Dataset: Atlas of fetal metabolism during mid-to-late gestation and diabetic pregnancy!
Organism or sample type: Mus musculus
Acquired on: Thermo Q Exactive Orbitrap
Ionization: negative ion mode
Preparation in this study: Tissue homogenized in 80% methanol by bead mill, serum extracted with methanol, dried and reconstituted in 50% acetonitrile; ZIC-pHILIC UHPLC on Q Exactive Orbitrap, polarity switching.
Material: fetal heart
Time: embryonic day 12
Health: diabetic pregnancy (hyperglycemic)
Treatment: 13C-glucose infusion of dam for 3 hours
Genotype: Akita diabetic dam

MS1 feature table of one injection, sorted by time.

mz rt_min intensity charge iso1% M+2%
360.834 18.92 4.8e4 - - -
138.934 18.92 4.7e4 - - -
119.000 18.92 4.3e4 - - -
163.935 18.92 4.1e4 - - -
566.715 18.92 3.4e4 - - -
588.697 18.92 3.3e4 - - -
72.970 18.92 3.3e4 - - -
180.950 18.92 3.3e4 - - -
376.808 18.92 3.1e4 - - -
116.968 18.92 3.0e4 - - -
198.872 18.92 2.9e4 - - -
325.845 18.92 2.5e4 - - -
114.979 18.92 2.5e4 - - -
198.961 18.92 2.5e4 - - -
604.735 18.92 2.4e4 - - -
154.893 18.92 2.2e4 - - -
341.819 18.92 1.9e4 - - -
503.747 18.92 1.9e4 - - -
285.874 18.92 1.7e4 - - -
236.821 18.92 1.5e4 - - -
254.870 18.98 2.5e5 - - -
480.735 18.98 2.0e5 - - -
338.813 18.98 1.7e5 - - -
458.754 18.98 1.4e5 - - -
177.930 18.98 1.3e5 - - -
398.816 18.98 1.3e5 - - -
141.972 18.98 1.3e5 - - -
115.974 18.98 1.3e5 - - -
300.858 18.98 1.2e5 - - -
414.764 18.98 1.2e5 - - -
242.894 18.98 9.0e4 - - -
134.968 18.98 7.3e4 - - -
159.005 18.98 6.3e4 - - -
542.735 18.98 6.1e4 - - -
460.752 18.98 5.2e4 - - -
174.922 18.98 5.0e4 - - -
284.884 18.98 4.9e4 - - -
240.856 18.98 4.9e4 - - -
159.964 18.98 4.7e4 - - -
98.947 18.98 4.5e4 - - -
520.728 18.98 4.4e4 - - -
642.691 18.98 4.3e4 - - -
360.860 18.98 4.2e4 - - -
444.777 18.98 4.1e4 - - -
138.944 18.98 4.1e4 - - -
138.959 18.98 4.0e4 - - -
125.003 18.98 4.0e4 - - -
100.996 18.98 3.9e4 - - -
196.924 18.98 3.8e4 - - -
686.654 18.98 3.7e4 - - -
301.827 18.98 3.3e4 - - -
130.973 18.98 3.1e4 - - -
179.909 18.98 3.0e4 - - -
724.609 18.98 2.8e4 - - -
626.717 18.98 2.5e4 - - -
786.609 18.98 2.3e4 - - -
780.603 18.98 2.2e4 - - -
622.681 18.98 2.0e4 - - -
544.733 18.98 2.0e4 - - -
842.537 18.98 1.8e4 - - -
91.030 18.98 1.4e4 - - -
116.972 19.04 1.6e5 - - -
97.982 19.04 1.2e5 - - -
294.824 19.04 8.6e4 - - -
520.753 19.04 7.5e4 - - -
422.796 19.04 7.4e4 - - -
438.769 19.04 6.8e4 - - -
482.733 19.04 6.4e4 - - -
160.940 19.04 6.2e4 - - -
256.869 19.04 6.0e4 - - -
72.975 19.04 5.7e4 - - -
194.948 19.04 5.6e4 - - -
184.933 19.04 5.6e4 - - -
160.969 19.04 5.1e4 - - -
416.762 19.04 4.5e4 - - -
100.963 19.04 4.2e4 - - -
116.948 19.04 3.8e4 - - -
184.951 19.04 3.5e4 - - -
160.942 19.04 3.4e4 - - -
97.963 19.04 3.2e4 - - -
198.935 19.04 3.2e4 - - -
72.970 19.04 3.1e4 - - -
526.761 19.04 2.9e4 - - -
400.813 19.04 2.8e4 - - -
740.584 19.04 2.8e4 - - -
202.900 19.04 2.6e4 - - -
220.921 19.04 2.5e4 - - -
154.935 19.04 2.4e4 - - -
611.690 19.04 2.3e4 - - -
85.010 19.04 2.1e4 - - -
115.015 19.04 2.1e4 - - -
179.928 19.04 2.0e4 - - -
498.772 19.04 2.0e4 - - -
666.671 19.04 2.0e4 - - -
840.539 19.04 1.9e4 - - -
623.680 19.04 1.5e4 - - -
340.812 19.04 1.4e4 - - -
600.700 19.04 1.3e4 - - -
116.945 19.10 1.0e5 - - -
580.691 19.10 8.7e4 - - -
116.941 19.10 5.3e4 - - -
498.707 19.10 5.1e4 - - -
376.769 19.10 4.9e4 - - -
160.971 19.10 4.8e4 - - -
536.701 19.10 3.1e4 - - -
160.927 19.10 2.9e4 - - -
222.019 19.10 2.8e4 - - -
184.989 19.10 2.4e4 - - -
561.712 19.10 2.4e4 - - -
134.924 19.10 2.3e4 - - -
862.521 19.10 2.2e4 - - -
704.627 19.10 1.9e4 - - -
756.557 19.10 1.8e4 - - -
720.600 19.10 1.7e4 - - -
734.576 19.10 1.6e4 - - -
509.730 19.10 1.6e4 - - -
618.646 19.16 4.7e4 - - -
680.647 19.16 4.1e4 - - -
604.671 19.16 2.8e4 - - -
116.976 19.16 2.8e4 - - -
141.953 19.16 2.7e4 - - -
522.751 19.16 2.5e4 - - -
878.495 19.16 2.3e4 - - -
682.645 19.16 2.2e4 - - -
570.699 19.16 2.2e4 - - -
620.644 19.16 2.2e4 - - -
620.676 19.16 1.8e4 - - -
720.665 19.16 1.6e4 - - -
702.628 19.21 3.3e4 - - -
634.620 19.21 3.0e4 - - -
598.663 19.21 2.5e4 - - -
802.584 19.21 2.2e4 - - -
500.744 19.21 2.0e4 - - -
824.564 19.21 2.0e4 - - -
519.721 19.21 1.8e4 - - -
522.725 19.21 1.8e4 - - -
636.618 19.21 1.6e4 - - -
496.709 19.27 1.1e5 - - -
182.987 19.27 7.3e4 - - -
620.709 19.27 3.4e4 - - -
560.707 19.27 2.5e4 - - -
818.558 19.27 1.9e4 - - -
559.708 19.27 1.5e4 - - -
182.955 19.33 1.2e5 - - -
182.937 19.33 8.9e4 - - -
658.665 19.33 4.2e4 - - -
582.689 19.33 3.5e4 - - -
718.603 19.33 3.0e4 - - -
644.689 19.33 1.9e4 - - -
117.953 19.33 1.8e4 - - -
81.968 19.33 1.2e4 - - -
183.028 19.39 5.8e4 - - -
596.665 19.39 5.7e4 - - -
185.026 19.39 1.9e4 - - -
856.512 19.39 1.9e4 - - -
698.619 19.39 1.8e4 - - -
622.708 19.39 1.6e4 - - -
578.685 19.39 1.5e4 - - -
184.892 19.39 1.4e4 - - -
858.511 19.39 1.4e4 - - -
696.620 19.44 2.3e4 - - -
619.677 19.44 2.0e4 - - -
484.731 19.44 1.2e4 - - -
359.801 19.44 1.1e4 - - -
474.728 19.50 7.2e4 - - -
558.709 19.50 5.6e4 - - -
512.682 19.50 4.9e4 - - -
116.945 19.50 3.7e4 - - -
538.725 19.50 3.0e4 - - -
184.968 19.50 2.4e4 - - -
432.735 19.50 2.3e4 - - -
638.682 19.50 1.9e4 - - -
552.674 19.50 1.7e4 - - -
736.574 19.50 1.3e4 - - -
796.576 19.50 1.2e4 - - -
567.694 19.50 1.1e4 - - -
374.772 19.56 1.5e5 - - -
536.727 19.56 6.9e4 - - -
574.683 19.56 3.5e4 - - -
636.683 19.56 3.3e4 - - -
674.638 19.56 2.8e4 - - -
514.681 19.56 2.6e4 - - -
612.639 19.56 2.5e4 - - -
576.681 19.56 1.6e4 - - -
676.637 19.56 1.5e4 - - -
392.783 19.56 1.3e4 - - -
124.039 19.56 1.3e4 - - -
436.772 19.61 1.8e5 - - -
430.737 19.61 4.5e4 - - -
184.951 19.61 3.5e4 - - -
476.726 19.61 3.1e4 - - -
614.636 19.61 1.7e4 - - -
142.049 19.61 1.6e4 - - -
276.894 19.61 1.4e4 - - -
598.726 19.61 1.3e4 - - -
712.594 19.61 1.1e4 - - -
116.966 19.61 1.1e4 - - -
340.828 19.67 2.8e4 - - -
125.958 19.67 2.1e4 - - -
496.753 19.67 1.3e4 - - -
470.760 19.67 1.1e4 - - -
314.849 19.73 3.5e4 - - -
396.794 19.73 1.9e4 - - -
336.807 19.73 1.8e4 - - -
392.773 19.73 1.6e4 - - -
436.787 19.73 1.5e4 - - -
403.921 19.73 1.4e4 - - -
294.850 19.73 1.2e4 - - -
370.803 19.73 1.2e4 - - -
361.149 19.73 1.1e4 - - -
182.987 19.78 6.5e4 - - -
518.732 19.78 1.9e4 - - -
272.837 19.78 1.8e4 - - -
498.735 19.78 1.8e4 - - -
425.903 19.78 1.5e4 - - -
184.945 19.78 9.7e3 - - -
232.904 19.85 5.5e4 - - -
254.862 19.85 5.1e4 - - -
182.946 19.85 3.3e4 - - -
380.821 19.85 2.8e4 - - -
376.798 19.85 2.8e4 - - -
324.855 19.85 2.1e4 - - -
365.965 19.85 1.9e4 - - -
420.813 19.85 1.8e4 - - -
482.761 19.85 1.7e4 - - -
303.965 19.85 1.6e4 - - -
502.759 19.85 1.5e4 - - -
269.053 19.85 1.3e4 - - -
306.866 19.85 1.2e4 - - -
298.875 19.90 4.9e4 - - -
156.938 19.90 3.2e4 - - -
364.847 19.90 2.7e4 - - -
343.957 19.90 2.3e4 - - -
278.876 19.90 2.3e4 - - -
256.862 19.90 1.9e4 - - -
266.891 19.90 1.6e4 - - -
387.947 19.90 1.4e4 - - -
486.784 19.90 1.2e4 - - -
480.779 19.90 1.1e4 - - -
184.942 19.90 1.0e4 - - -
172.916 19.96 7.8e4 - - -
366.842 19.96 5.0e4 - - -
210.925 19.96 4.9e4 - - -
360.825 19.96 3.2e4 - - -
320.833 19.96 2.7e4 - - -
409.929 19.96 2.1e4 - - -
426.794 19.96 2.0e4 - - -
190.890 19.96 1.6e4 - - -
338.843 19.96 1.5e4 - - -
442.768 19.96 1.5e4 - - -
388.850 19.96 1.4e4 - - -
404.839 19.96 1.4e4 - - -
450.786 19.96 1.1e4 - - -
488.780 19.96 1.0e4 - - -
192.914 19.96 1.0e4 - - -
398.834 19.96 9.8e3 - - -
216.930 20.02 7.4e4 - - -
266.009 20.02 5.5e4 - - -
282.902 20.02 5.4e4 - - -
250.917 20.02 3.5e4 - - -
432.813 20.02 2.8e4 - - -
178.902 20.02 2.0e4 - - -
178.933 20.02 1.6e4 - - -
332.864 20.02 1.4e4 - - -
466.787 20.02 1.3e4 - - -
103.997 20.02 1.2e4 - - -
296.855 20.02 1.1e4 - - -
166.060 20.02 1.1e4 - - -
101.979 20.02 1.0e4 - - -
244.905 20.08 1.8e5 - - -
288.894 20.08 3.7e4 - - -
327.984 20.08 3.5e4 - - -
174.916 20.08 2.6e4 - - -
304.859 20.08 2.6e4 - - -
240.889 20.08 2.4e4 - - -
287.991 20.08 2.4e4 - - -
393.955 20.08 2.2e4 - - -
306.002 20.08 1.9e4 - - -
322.870 20.08 1.7e4 - - -
349.991 20.08 1.6e4 - - -
308.881 20.08 1.4e4 - - -
316.878 20.08 1.2e4 - - -
246.903 20.08 1.2e4 - - -
280.881 20.08 1.2e4 - - -
322.894 20.08 1.1e4 - - -
392.831 20.08 1.0e4 - - -
310.876 20.13 8.9e4 - - -
182.935 20.13 7.8e4 - - -
238.888 20.13 6.9e4 - - -
350.868 20.13 3.7e4 - - -
270.892 20.13 3.1e4 - - -
344.851 20.13 3.0e4 - - -
182.981 20.13 2.9e4 - - -
410.821 20.13 1.6e4 - - -
388.865 20.13 1.0e4 - - -
125.023 20.13 9.5e3 - - -
123.945 20.19 3.1e4 - - -
348.873 20.19 1.8e4 - - -
120.995 20.19 9.4e3 - - -
182.989 20.25 7.5e4 - - -
416.840 20.25 1.7e4 - - -
371.973 20.25 1.2e4 - - -
312.874 20.25 1.1e4 - - -
370.850 20.25 1.1e4 - - -
450.814 20.25 1.0e4 - - -
182.978 20.31 3.3e4 - - -
166.060 20.31 1.0e4 - - -
442.827 20.31 9.8e3 - - -
306.920 20.37 1.4e4 - - -
448.834 20.37 1.1e4 - - -
382.862 20.37 1.1e4 - - -
171.959 20.43 2.5e4 - - -
312.901 20.43 1.6e4 - - -
264.907 20.43 1.4e4 - - -
166.956 20.48 9.4e4 - - -
140.976 20.54 1.1e5 - - -
188.938 20.60 2.2e5 - - -
111.007 20.60 9.5e3 - - -
206.948 20.65 8.9e4 - - -
184.966 20.71 1.4e5 - - -
182.937 20.71 7.2e4 - - -
272.921 20.71 1.8e4 - - -
182.926 20.71 1.2e4 - - -
426.852 20.71 1.2e4 - - -
366.886 20.71 9.8e3 - - -
184.989 20.77 2.5e4 - - -
78.957 20.77 2.0e4 - - -
260.923 20.77 1.9e4 - - -
162.959 20.83 5.0e4 - - -
158.942 20.83 3.5e4 - - -
300.915 20.83 2.5e4 - - -
196.940 20.83 1.1e4 - - -
206.936 20.83 1.1e4 - - -
246.929 20.89 4.2e4 1 18 -
334.894 20.89 2.8e4 - - -
118.950 20.89 2.7e4 - - -
288.885 20.89 2.3e4 - - -
166.060 20.89 1.3e4 - - -
200.956 20.94 1.2e5 - - -
266.928 20.94 6.7e4 - - -
183.029 20.94 4.0e4 - - -
184.893 20.94 1.2e4 - - -
231.914 20.94 1.2e4 - - -
294.910 21.00 4.1e4 - - -
296.881 21.00 2.1e4 - - -
136.960 21.00 1.5e4 - - -
255.917 21.00 1.5e4 - - -
134.984 21.06 1.0e5 - - -
276.900 21.06 2.3e4 - - -
165.942 21.06 1.8e4 - - -
182.942 21.06 1.6e4 - - -
173.968 21.06 1.2e4 - - -
460.840 21.06 1.0e4 - - -
354.040 21.11 2.0e4 - - -
182.956 21.18 1.0e5 - - -
178.974 21.18 3.9e4 - - -
224.914 21.18 2.7e4 - - -
316.891 21.18 1.8e4 - - -
258.890 21.18 1.3e4 - - -
342.871 21.18 1.3e4 - - -
256.914 21.18 1.2e4 - - -
320.889 21.18 1.1e4 - - -
182.955 21.24 1.1e5 - - -
234.944 21.24 5.5e4 - - -
176.940 21.24 2.7e4 - - -
198.948 21.24 1.6e4 - - -
352.893 21.24 1.4e4 - - -
156.947 21.24 1.3e4 - - -
208.952 21.29 1.7e4 - - -
292.915 21.29 1.5e4 - - -
194.951 21.35 1.5e5 - - -
254.918 21.35 1.3e5 - - -
160.963 21.35 3.4e4 - - -
254.930 21.35 2.7e4 - - -
274.924 21.35 1.0e4 - - -
256.901 21.41 1.1e4 - - -
276.925 21.46 1.4e4 - - -
212.949 21.46 1.3e4 - - -
182.990 21.52 8.5e4 - - -
300.903 21.52 2.4e4 - - -
274.917 21.52 1.0e4 - - -
183.029 21.58 5.5e4 - - -
232.948 21.58 2.5e4 - - -
252.943 21.58 1.9e4 - - -
182.894 21.58 1.4e4 - - -
166.060 21.58 1.4e4 - - -
258.881 21.58 9.6e3 - - -
234.956 21.64 2.0e4 - - -
258.947 21.64 1.2e4 - - -
123.945 21.75 3.3e4 - - -
182.956 21.81 1.0e5 - - -
182.995 21.86 4.0e4 - - -
163.061 21.86 9.4e3 - - -
172.969 21.98 2.1e5 - - -
182.998 21.98 2.2e4 - - -
152.982 21.98 2.0e4 - - -
182.983 21.98 1.6e4 - - -
388.028 21.98 1.4e4 - - -
294.922 22.09 1.4e4 - - -
138.981 22.09 1.2e4 - - -
